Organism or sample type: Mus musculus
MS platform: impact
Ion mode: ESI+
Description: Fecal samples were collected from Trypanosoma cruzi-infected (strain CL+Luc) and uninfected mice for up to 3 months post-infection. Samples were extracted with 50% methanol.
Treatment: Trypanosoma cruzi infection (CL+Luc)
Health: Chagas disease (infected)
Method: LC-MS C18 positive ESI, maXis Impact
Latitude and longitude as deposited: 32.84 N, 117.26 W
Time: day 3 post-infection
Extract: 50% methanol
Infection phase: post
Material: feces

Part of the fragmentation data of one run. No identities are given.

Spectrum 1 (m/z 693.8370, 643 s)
{"mz": [117.095,175.136,389.252,419.263,424.274,447.293,453.293,477.304,482.314,505.334,563.376,621.417,651.428,679.458], "intensity": [917,737,776,738,699,999,802,740,833,961,787,779,700,913]}

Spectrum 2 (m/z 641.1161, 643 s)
{"mz": [117.095,175.136,233.177,331.212,380.246,389.252,409.269,438.290,447.293,467.312,496.331,505.335,563.376,621.418], "intensity": [625,399,252,228,328,633,397,498,999,386,285,861,756,613]}

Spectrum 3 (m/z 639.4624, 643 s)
{"mz": [117.095,175.137,233.178,351.227,380.248,389.252,409.269,438.289,447.292,467.311,496.332,505.335,563.377,621.417], "intensity": [823,657,300,314,522,687,752,754,999,568,326,853,593,526]}

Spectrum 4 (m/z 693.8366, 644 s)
{"mz": [117.095,175.137,389.252,419.261,424.273,438.289,447.293,453.294,482.314,505.334,563.375,621.419,651.428,679.457], "intensity": [999,633,678,733,698,670,887,654,693,765,659,750,652,821]}

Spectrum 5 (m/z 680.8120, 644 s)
{"mz": [117.095,175.136,433.277,447.293,491.318,505.334,665.443,677.457,677.706,677.792,678.128,678.452,678.700,678.949], "intensity": [376,326,364,360,310,338,321,782,373,999,550,596,480,368]}

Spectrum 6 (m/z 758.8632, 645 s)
{"mz": [99.085,117.095,157.125,175.136,233.178,490.314,505.334,679.458,737.501,755.172,755.507,755.843,756.178,756.503], "intensity": [587,965,476,794,554,444,414,501,430,562,962,999,719,431]}

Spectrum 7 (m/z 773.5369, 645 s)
{"mz": [99.085,117.095,157.125,175.136,389.251,447.291,505.333,621.416,679.456,737.499,769.495,769.846,770.181,770.515], "intensity": [547,999,637,768,413,488,506,448,557,477,459,420,510,460]}

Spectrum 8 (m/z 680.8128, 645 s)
{"mz": [117.095,175.136,389.252,433.278,438.289,447.293,460.301,491.318,505.333,563.374,621.417,665.445,677.458,677.793], "intensity": [954,652,685,696,660,999,653,759,934,717,831,629,819,687]}

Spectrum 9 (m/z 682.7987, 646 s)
{"mz": [117.095,389.253,402.260,409.268,431.281,433.277,447.292,460.299,467.309,489.323,505.333,665.443,679.458,682.799], "intensity": [79,76,86,74,69,75,100,82,79,79,92,80,103,999]}

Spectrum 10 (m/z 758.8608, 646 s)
{"mz": [99.085,117.095,157.126,175.136,233.176,438.290,447.292,505.335,563.378,679.459,737.500,755.164,755.505,755.844], "intensity": [512,999,656,893,592,454,506,661,597,550,529,501,821,571]}

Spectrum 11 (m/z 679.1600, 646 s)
{"mz": [117.095,175.137,389.251,409.268,431.279,433.277,447.293,460.301,467.310,505.334,563.375,621.415,665.443,677.460], "intensity": [804,682,750,646,654,749,999,807,656,790,733,661,697,921]}

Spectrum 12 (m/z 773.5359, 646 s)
{"mz": [115.079,117.095,133.090,157.126,175.136,233.178,389.252,447.291,483.302,505.334,563.377,621.417,737.497,770.182], "intensity": [479,948,470,569,999,469,443,511,463,488,434,638,441,494]}

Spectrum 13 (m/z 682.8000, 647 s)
{"mz": [117.095,402.261,431.282,433.278,438.289,447.293,460.303,491.319,505.335,563.377,621.418,665.445,679.460,682.800], "intensity": [73,69,76,66,75,81,80,65,69,64,70,67,80,999]}

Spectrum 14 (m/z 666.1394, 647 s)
{"mz": [117.095,389.253,409.269,438.290,447.294,467.310,505.335,563.377,621.418,648.108,662.784,663.120,663.452,663.787], "intensity": [226,244,212,254,332,235,340,289,280,180,638,999,621,348]}

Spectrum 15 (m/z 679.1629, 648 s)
{"mz": [117.095,389.252,409.269,431.281,433.278,438.290,447.293,460.302,467.309,491.319,505.336,563.377,621.419,665.445], "intensity": [771,816,789,808,812,759,999,824,699,689,881,876,840,830]}

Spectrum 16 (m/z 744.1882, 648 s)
{"mz": [117.095,157.126,175.137,233.178,447.295,526.341,563.376,621.418,679.462,737.500,739.480,740.831,741.168,741.502], "intensity": [960,464,793,485,566,464,442,507,545,493,430,700,999,531]}

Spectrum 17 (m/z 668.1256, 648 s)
{"mz": [117.095,380.248,389.252,409.268,438.290,447.294,467.311,496.332,505.334,525.352,563.376,621.418,648.110,668.125], "intensity": [85,108,143,134,158,174,137,116,150,100,132,154,84,999]}

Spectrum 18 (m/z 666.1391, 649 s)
{"mz": [117.096,380.249,389.253,409.270,438.291,447.294,467.311,496.332,505.336,563.377,621.421,662.787,663.120,663.453], "intensity": [560,394,630,559,588,999,607,410,799,748,722,547,898,583]}

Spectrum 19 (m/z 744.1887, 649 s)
{"mz": [117.096,157.126,175.136,438.290,468.300,505.335,563.378,621.418,679.460,737.502,739.481,740.493,740.834,741.166], "intensity": [999,540,807,512,513,628,532,590,543,588,509,551,577,590]}

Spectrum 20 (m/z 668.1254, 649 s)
{"mz": [117.095,380.249,389.253,409.270,438.291,438.791,447.294,467.310,496.333,505.336,525.354,563.377,621.419,668.126], "intensity": [89,95,123,131,138,72,162,117,99,134,74,125,140,999]}

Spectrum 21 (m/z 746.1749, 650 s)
{"mz": [117.096,175.138,389.253,410.260,438.290,439.281,447.294,468.303,497.323,505.334,526.343,679.461,737.504,746.176], "intensity": [74,58,57,54,63,60,63,64,63,66,60,53,57,999]}

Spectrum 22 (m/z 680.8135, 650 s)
{"mz": [117.096,175.137,389.252,431.281,433.278,438.289,447.293,489.322,491.320,505.334,563.377,607.402,621.418,665.443], "intensity": [945,673,702,749,835,666,998,708,707,999,853,833,871,739]}

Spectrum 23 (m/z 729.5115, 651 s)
{"mz": [117.095,175.136,233.177,389.251,446.286,447.292,475.308,504.327,505.336,563.376,679.459,726.161,726.490,726.827], "intensity": [999,783,557,590,599,687,555,546,648,593,606,657,994,638]}

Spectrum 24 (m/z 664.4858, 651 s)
{"mz": [117.095,175.136,380.249,389.252,409.269,438.290,447.294,467.310,467.812,496.332,505.336,525.353,563.377,621.419], "intensity": [541,394,509,815,732,796,999,706,344,660,933,443,759,872]}

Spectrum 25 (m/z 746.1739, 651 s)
{"mz": [117.095,389.252,409.269,438.289,439.280,447.293,467.309,468.302,497.321,526.342,563.377,621.419,737.503,746.175], "intensity": [69,64,56,61,65,56,60,62,69,61,54,60,63,999]}

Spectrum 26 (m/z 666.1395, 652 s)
{"mz": [117.095,175.137,380.249,389.253,409.269,438.290,438.791,447.294,467.311,496.331,505.336,525.353,563.377,621.419], "intensity": [602,428,428,723,619,716,340,999,640,539,895,355,867,914]}

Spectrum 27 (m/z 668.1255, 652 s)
{"mz": [117.096,380.248,389.253,409.269,438.291,438.792,447.294,467.311,496.332,505.336,525.352,563.377,621.419,668.126], "intensity": [66,79,104,110,126,55,146,103,79,120,63,103,117,999]}

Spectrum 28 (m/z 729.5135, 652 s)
{"mz": [117.096,157.125,175.137,389.252,447.294,463.290,475.309,504.328,505.335,563.376,621.421,679.461,695.459,726.491], "intensity": [999,477,717,518,609,454,543,483,620,642,576,638,477,484]}

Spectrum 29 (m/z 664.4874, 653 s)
{"mz": [117.096,175.137,380.248,389.252,409.269,409.772,438.290,447.295,467.311,496.331,505.336,525.353,563.378,621.419], "intensity": [519,412,536,739,692,321,800,999,733,596,901,424,783,873]}

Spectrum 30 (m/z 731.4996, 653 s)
{"mz": [117.095,389.253,409.269,417.268,446.287,447.294,467.311,475.310,504.329,505.336,563.377,621.419,679.462,731.501], "intensity": [72,53,54,51,66,66,57,57,66,61,55,56,53,999]}

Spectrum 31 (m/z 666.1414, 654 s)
{"mz": [117.096,175.137,380.250,389.254,409.270,438.292,438.793,447.296,467.312,496.334,505.337,525.354,563.380,621.421], "intensity": [464,392,382,641,565,610,283,999,582,397,821,321,746,847]}

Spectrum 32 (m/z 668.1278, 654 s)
{"mz": [117.096,380.249,389.254,409.271,438.291,438.793,447.295,467.312,496.334,505.337,525.354,563.379,621.421,668.128], "intensity": [65,77,100,103,112,57,135,105,85,107,64,102,115,999]}

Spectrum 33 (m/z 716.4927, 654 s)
{"mz": [117.095,389.253,409.271,419.266,438.291,447.296,453.296,477.305,482.317,505.335,621.420,679.461,709.473,716.492], "intensity": [52,43,46,47,53,59,58,44,46,48,42,46,42,999]}

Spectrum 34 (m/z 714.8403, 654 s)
{"mz": [117.096,175.137,438.291,447.297,453.297,467.312,505.337,563.379,621.420,651.431,679.464,709.476,711.483,711.821], "intensity": [999,928,718,803,731,666,671,780,683,678,692,876,671,881]}

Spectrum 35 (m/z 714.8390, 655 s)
{"mz": [117.096,175.137,419.264,447.296,453.298,477.306,482.316,505.338,535.347,563.378,621.420,651.432,679.461,709.472], "intensity": [999,717,667,927,641,623,807,773,611,764,781,677,782,746]}

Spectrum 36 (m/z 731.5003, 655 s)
{"mz": [117.096,389.253,417.266,438.292,446.288,447.294,467.312,475.308,504.328,505.337,533.350,563.376,679.461,731.501], "intensity": [59,60,63,61,70,66,58,55,57,60,56,56,68,999]}

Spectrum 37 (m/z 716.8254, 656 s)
{"mz": [117.095,389.253,409.269,424.275,438.290,447.295,453.298,482.317,505.337,511.338,621.421,679.462,709.474,716.825], "intensity": [59,60,57,62,68,65,72,72,70,66,57,64,59,999]}

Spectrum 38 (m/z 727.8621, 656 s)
{"mz": [117.096,175.137,417.267,438.289,446.290,447.294,467.310,475.308,504.330,505.336,563.376,621.419,679.460,695.457], "intensity": [999,654,654,646,672,891,642,740,679,872,755,721,768,652]}

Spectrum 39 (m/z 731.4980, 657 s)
{"mz": [117.095,389.253,409.269,417.267,438.287,446.288,447.294,475.308,504.329,505.334,563.378,679.461,695.455,731.500], "intensity": [70,62,63,70,61,67,72,62,72,62,58,60,54,999]}

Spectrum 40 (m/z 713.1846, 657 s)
{"mz": [117.095,175.137,389.253,395.253,424.274,438.291,447.293,453.295,467.311,482.316,505.336,621.417,679.458,709.471], "intensity": [999,743,669,669,887,785,919,854,672,880,838,769,795,749]}

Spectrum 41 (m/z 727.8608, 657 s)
{"mz": [117.095,175.136,389.251,417.267,446.287,447.294,475.308,504.329,505.334,563.377,621.417,679.460,695.456,725.489], "intensity": [999,739,683,703,817,823,851,741,797,762,710,719,703,661]}

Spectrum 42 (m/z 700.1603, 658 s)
{"mz": [117.096,175.136,389.253,438.289,447.293,491.321,505.335,621.419,679.462,682.131,696.807,697.145,697.477,697.811], "intensity": [439,424,323,362,383,332,300,320,336,305,635,999,713,303]}

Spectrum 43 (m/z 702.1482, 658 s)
{"mz": [117.095,389.253,402.262,409.269,431.281,438.290,447.293,460.302,467.309,505.335,679.460,682.130,682.464,702.148], "intensity": [86,83,73,87,93,72,114,81,89,79,80,99,106,999]}

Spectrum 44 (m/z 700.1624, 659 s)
{"mz": [117.096,175.137,409.270,433.279,447.297,491.320,505.336,563.377,621.418,665.448,679.462,696.811,697.144,697.479], "intensity": [870,679,623,591,709,525,616,656,515,539,599,641,999,659]}

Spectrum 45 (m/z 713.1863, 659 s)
{"mz": [117.096,175.137,389.255,424.276,438.291,447.294,453.297,467.311,482.317,505.337,511.338,651.429,679.460,709.471], "intensity": [999,765,687,686,752,868,867,692,928,698,737,689,785,813]}

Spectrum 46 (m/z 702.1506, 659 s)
{"mz": [117.096,175.136,409.272,431.283,433.279,438.290,447.294,460.303,467.312,489.323,505.339,621.418,679.460,702.150], "intensity": [87,71,74,75,71,79,86,91,72,82,72,75,83,999]}

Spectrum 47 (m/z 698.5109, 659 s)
{"mz": [117.095,175.136,402.260,409.270,431.282,433.280,447.295,467.311,491.321,563.377,621.419,665.446,679.464,696.807], "intensity": [806,715,687,721,718,799,884,739,695,731,764,676,760,999]}

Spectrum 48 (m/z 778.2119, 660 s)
{"mz": [99.086,115.080,117.096,157.127,175.138,233.178,447.296,505.337,519.334,563.380,621.419,679.464,774.854,775.188], "intensity": [600,433,999,776,879,553,469,536,582,477,527,477,919,517]}

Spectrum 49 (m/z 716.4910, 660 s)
{"mz": [117.096,389.253,419.264,424.275,438.290,447.294,453.298,482.316,505.337,511.338,563.378,621.420,679.460,716.491], "intensity": [47,38,36,41,35,50,43,37,39,38,36,38,40,999]}

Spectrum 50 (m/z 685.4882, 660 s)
{"mz": [389.254,447.295,505.337,563.378,621.419,667.456,667.791,679.463,682.134,682.203,682.466,682.803,683.137,683.466], "intensity": [100,123,122,104,99,190,148,127,524,113,999,536,280,110]}

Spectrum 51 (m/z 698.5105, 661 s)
{"mz": [117.096,409.270,431.282,433.278,438.290,447.294,460.305,467.309,489.322,491.321,505.338,549.361,563.378,679.462], "intensity": [999,718,850,794,847,871,896,684,731,679,846,687,843,788]}

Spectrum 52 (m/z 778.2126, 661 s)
{"mz": [87.049,99.085,117.095,157.126,175.136,233.179,447.294,461.294,505.335,563.376,679.461,737.504,774.851,775.188], "intensity": [389,371,999,361,563,343,364,342,374,341,344,341,385,368]}

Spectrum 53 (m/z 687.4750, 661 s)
{"mz": [380.248,389.252,409.270,438.289,447.296,467.311,496.332,505.335,621.418,667.459,667.792,668.127,679.460,687.474], "intensity": [110,119,131,137,154,129,107,144,118,249,233,133,144,999]}

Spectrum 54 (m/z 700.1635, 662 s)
{"mz": [117.096,175.137,433.280,438.290,447.294,460.304,489.324,491.322,505.337,563.379,607.404,621.422,665.447,679.463], "intensity": [999,702,779,715,985,682,671,659,800,755,653,735,669,795]}

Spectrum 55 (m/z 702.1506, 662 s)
{"mz": [117.096,402.262,409.270,431.282,433.279,438.291,447.295,460.304,467.311,489.324,505.335,621.421,679.463,702.151], "intensity": [61,59,64,77,69,78,73,75,65,72,63,63,64,999]}

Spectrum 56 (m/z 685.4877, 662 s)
{"mz": [117.096,389.254,409.271,438.292,447.295,467.311,496.332,505.337,563.379,621.421,679.462,682.133,682.466,682.801], "intensity": [310,418,347,364,539,402,326,483,457,423,490,580,999,641]}

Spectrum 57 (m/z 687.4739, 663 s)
{"mz": [380.249,389.255,409.269,438.291,447.295,467.311,496.333,505.337,563.379,621.422,667.460,667.791,679.461,687.475], "intensity": [87,122,132,144,141,133,123,121,102,130,90,90,149,999]}

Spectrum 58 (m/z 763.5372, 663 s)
{"mz": [99.086,115.079,117.096,175.136,389.253,410.260,447.296,468.303,497.323,505.337,526.345,621.420,760.183,760.519], "intensity": [482,505,999,833,488,558,590,499,559,613,525,637,520,604]}

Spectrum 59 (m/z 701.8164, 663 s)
{"mz": [117.096,389.255,431.282,433.281,438.292,447.296,460.305,467.312,489.324,505.338,621.421,665.450,679.462,701.817], "intensity": [47,41,49,45,52,53,56,42,42,47,51,42,49,999]}

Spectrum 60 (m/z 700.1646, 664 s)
{"mz": [117.096,175.137,431.283,433.281,438.292,447.296,460.305,491.321,505.338,563.379,607.405,621.422,665.447,679.462], "intensity": [999,703,743,921,707,969,788,724,790,799,676,846,665,906]}

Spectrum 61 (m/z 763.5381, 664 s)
{"mz": [117.096,157.127,175.138,389.256,391.233,439.283,447.295,468.300,505.338,621.421,679.461,737.507,739.488,760.516], "intensity": [999,530,886,443,428,553,568,476,505,538,516,505,436,448]}

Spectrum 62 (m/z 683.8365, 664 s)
{"mz": [117.096,175.137,389.255,409.271,438.293,447.295,467.313,496.333,505.337,525.356,563.379,621.422,679.464,682.134], "intensity": [514,527,696,778,849,999,847,664,801,471,769,828,831,552]}

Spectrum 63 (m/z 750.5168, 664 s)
{"mz": [117.096,157.127,175.137,417.267,446.288,447.294,467.313,475.310,504.331,505.337,679.463,701.818,737.504,750.515], "intensity": [54,40,48,40,45,47,51,39,48,46,39,40,47,999]}

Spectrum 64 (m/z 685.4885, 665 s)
{"mz": [117.096,175.137,380.250,389.254,409.270,438.293,447.296,467.312,496.333,505.339,563.379,621.421,679.462,682.466], "intensity": [697,521,490,752,756,702,991,724,606,891,859,873,999,420]}

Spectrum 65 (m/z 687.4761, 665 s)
{"mz": [117.096,380.250,389.254,409.271,438.291,447.296,467.312,496.333,505.338,525.356,563.378,621.421,679.464,687.476], "intensity": [71,86,104,131,127,134,134,100,120,79,93,111,125,999]}

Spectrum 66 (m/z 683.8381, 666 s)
{"mz": [117.096,175.137,380.249,389.255,409.270,438.291,447.296,467.313,496.333,505.338,525.356,563.380,621.420,679.464], "intensity": [571,473,535,780,771,863,999,727,682,881,461,733,803,834]}

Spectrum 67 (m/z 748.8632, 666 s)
{"mz": [117.096,157.127,175.137,389.254,446.289,447.296,475.310,505.337,563.378,621.421,679.463,737.504,745.511,745.842], "intensity": [999,460,658,471,470,542,533,535,509,494,492,463,452,670]}

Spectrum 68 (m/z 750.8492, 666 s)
{"mz": [117.095,175.137,417.269,446.288,447.296,467.313,475.309,504.331,505.339,533.350,621.422,679.464,737.503,750.850], "intensity": [67,50,56,63,57,54,66,64,51,55,60,60,55,999]}

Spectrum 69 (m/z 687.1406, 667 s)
{"mz": [117.096,380.249,389.254,409.271,438.292,447.296,467.311,496.333,505.337,525.355,563.378,621.420,679.462,687.141], "intensity": [49,56,67,80,88,94,78,65,81,48,69,83,90,999]}

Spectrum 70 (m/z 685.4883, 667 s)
{"mz": [117.096,175.137,380.250,389.255,409.270,438.291,438.793,447.296,467.312,496.334,505.338,563.379,621.422,679.462], "intensity": [621,469,439,647,635,780,376,999,720,531,930,860,819,988]}

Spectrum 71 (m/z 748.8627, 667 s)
{"mz": [115.081,117.096,175.138,438.293,446.290,447.295,467.310,475.311,504.330,505.338,563.377,621.421,679.461,737.505], "intensity": [482,999,670,567,524,586,465,487,529,557,491,492,587,536]}

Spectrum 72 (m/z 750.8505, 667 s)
{"mz": [117.096,417.268,438.290,446.291,447.295,475.309,504.331,505.337,533.353,562.372,563.379,679.461,737.507,750.849], "intensity": [53,56,49,56,64,60,60,67,49,50,63,51,62,999]}

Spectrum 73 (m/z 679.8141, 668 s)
{"mz": [117.096,175.137,233.178,380.249,389.254,409.271,438.291,447.295,467.312,496.333,505.337,525.355,563.378,621.421], "intensity": [804,675,390,503,667,595,670,999,616,453,922,332,821,755]}

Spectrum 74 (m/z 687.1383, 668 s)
{"mz": [117.096,380.249,389.253,409.269,438.290,447.294,467.311,496.332,505.335,525.352,563.376,621.419,679.461,687.139], "intensity": [48,53,62,65,82,86,71,62,70,46,65,77,91,999]}

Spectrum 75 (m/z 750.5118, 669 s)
{"mz": [117.095,417.266,438.290,446.287,447.294,467.312,475.308,504.329,505.335,533.349,563.379,679.461,737.503,750.513], "intensity": [50,40,38,46,54,41,50,45,41,42,39,42,45,999]}

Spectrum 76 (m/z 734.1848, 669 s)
{"mz": [117.095,175.137,438.291,447.294,453.297,467.312,482.314,505.336,511.337,563.378,621.418,686.802,687.139,731.167], "intensity": [999,949,763,936,828,770,717,749,856,819,740,742,897,941]}

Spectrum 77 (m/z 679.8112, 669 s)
{"mz": [117.095,175.137,233.178,380.248,389.253,409.269,438.289,447.294,467.311,496.333,505.335,525.352,563.377,621.418], "intensity": [702,618,327,465,725,552,631,999,539,456,922,310,731,770]}

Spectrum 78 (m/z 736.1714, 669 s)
{"mz": [117.095,395.254,409.269,424.275,438.288,447.294,453.294,467.309,482.316,505.335,511.338,540.356,679.459,736.172], "intensity": [72,64,63,74,63,78,76,63,85,68,75,64,70,999]}

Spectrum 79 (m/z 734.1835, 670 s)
{"mz": [117.096,175.137,389.253,419.262,438.288,447.293,453.295,467.312,477.305,482.316,505.334,651.429,679.458,709.469], "intensity": [999,793,589,595,569,698,642,685,572,723,630,626,790,639]}

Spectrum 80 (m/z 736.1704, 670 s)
{"mz": [117.095,175.136,389.250,409.268,424.274,438.289,447.294,453.294,467.309,482.313,511.333,679.459,709.469,736.170], "intensity": [73,66,52,62,68,81,62,75,72,77,56,57,58,999]}

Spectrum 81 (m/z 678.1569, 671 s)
{"mz": [117.095,175.137,389.254,409.269,438.288,447.293,467.310,496.331,505.336,563.373,621.418,674.699,674.950,675.204], "intensity": [826,559,509,509,657,803,551,554,762,478,448,982,999,654]}

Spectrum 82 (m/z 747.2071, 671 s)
{"mz": [117.095,175.136,389.251,417.265,438.290,446.287,447.293,475.306,496.330,504.329,505.333,563.376,679.461,737.504], "intensity": [999,773,761,730,697,808,812,940,698,916,787,687,754,688]}

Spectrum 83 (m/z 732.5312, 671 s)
{"mz": [117.095,175.137,419.262,424.274,438.289,447.292,453.294,467.310,482.315,505.336,511.337,621.417,679.461,709.470], "intensity": [999,673,687,833,746,653,928,728,974,718,785,703,757,845]}

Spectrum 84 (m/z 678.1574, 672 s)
{"mz": [117.095,175.136,380.247,389.251,409.268,438.289,447.294,467.309,505.335,563.376,621.416,674.699,674.949,675.200], "intensity": [445,435,391,486,555,500,637,537,575,427,420,999,906,686]}

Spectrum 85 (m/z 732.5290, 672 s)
{"mz": [117.095,395.252,419.262,424.272,438.287,447.293,453.295,467.310,482.314,496.329,505.334,540.355,679.459,709.468], "intensity": [884,761,753,739,697,752,999,693,880,821,709,671,653,711]}

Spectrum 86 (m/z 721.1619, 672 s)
{"mz": [117.095,175.136,409.268,431.283,438.289,447.293,460.302,489.322,505.334,679.460,701.476,701.813,702.145,721.161], "intensity": [74,58,51,72,52,49,69,59,60,51,93,107,61,999]}

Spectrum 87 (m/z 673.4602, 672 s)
{"mz": [108.090,115.079,117.095,157.125,175.136,389.250,447.292,505.332,563.375,621.418,670.443,670.945,671.201,671.448], "intensity": [617,474,848,437,999,446,642,747,717,526,542,400,493,499]}

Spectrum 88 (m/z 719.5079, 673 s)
{"mz": [117.095,175.136,389.251,409.269,467.308,505.332,563.372,665.445,679.457,701.479,716.153,716.490,716.825,717.161], "intensity": [315,290,244,266,303,248,293,251,267,321,720,999,576,310]}

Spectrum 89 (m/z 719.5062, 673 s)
{"mz": [117.095,175.135,389.252,433.274,438.286,447.294,460.302,467.312,563.377,621.416,665.442,716.156,716.487,716.820], "intensity": [540,393,334,339,410,360,380,343,341,388,334,615,999,493]}

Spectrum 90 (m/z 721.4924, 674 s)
{"mz": [117.094,175.136,409.267,431.279,438.289,447.292,460.302,467.308,505.333,518.342,621.416,679.458,701.811,721.493], "intensity": [86,75,83,106,102,81,71,76,73,72,73,85,92,999]}

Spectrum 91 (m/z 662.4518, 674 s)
{"mz": [117.095,133.089,175.136,438.287,447.292,468.303,475.307,504.331,505.334,563.372,639.394,659.935,660.189,660.437], "intensity": [593,356,546,441,414,497,528,386,552,430,358,752,767,999]}
